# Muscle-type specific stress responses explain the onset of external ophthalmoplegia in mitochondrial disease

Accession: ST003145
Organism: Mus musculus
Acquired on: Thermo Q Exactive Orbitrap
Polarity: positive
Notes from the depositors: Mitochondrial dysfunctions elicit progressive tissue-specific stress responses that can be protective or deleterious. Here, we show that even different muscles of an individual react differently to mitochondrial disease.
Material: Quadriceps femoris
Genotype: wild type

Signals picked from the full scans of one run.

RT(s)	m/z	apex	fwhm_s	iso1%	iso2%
580	640.698	5.6e5	10	-	-
580	222.112	5.6e5	15	-	-
580	540.743	4.7e5	13	-	-
580	371.845	4.5e5	9	-	-
580	435.843	4.1e5	8	-	-
580	578.698	3.9e5	9	-	-
580	236.838	3.7e5	8	-	-
580	589.798	3.1e5	5	-	-
580	452.699	3.0e5	8	-	-
580	146.081	2.7e5	19	-	-
580	243.981	2.0e5	7	-	-
580	329.005	1.9e5	6	-	-
582	476.744	2.6e6	13	-	-
582	338.832	2.5e6	13	-	-
582	370.754	1.9e6	9	-	-
582	180.871	1.7e6	14	-	-
582	378.786	1.7e6	13	-	-
582	478.742	1.2e6	13	-	-
582	638.700	1.1e6	12	-	-
582	194.085	9.0e5	42	-	-
582	349.118	8.3e5	22	-	-
582	340.830	6.9e5	15	-	-
582	440.786	5.6e5	12	-	-
582	129.066	3.8e5	9	-	-
582	223.092	3.6e5	7	-	-
582	514.699	3.6e5	8	-	-
582	140.918	3.4e5	14	-	-
582	738.655	2.6e5	6	-	-
582	480.740	2.0e5	9	-	-
582	294.048	1.8e5	5	-	-
582	161.092	1.6e5	5	-	-
582	117.102	1.6e5	9	-	-
583	224.128	2.1e6	21	15	-
583	59.061	1.1e6	16	-	-
583	416.741	8.7e5	12	-	-
583	318.783	5.1e5	10	-	-
583	676.656	3.7e5	10	-	-
583	292.212	2.5e5	9	-	-
583	158.154	2.3e5	12	-	-
583	115.070	1.5e5	8	-	-
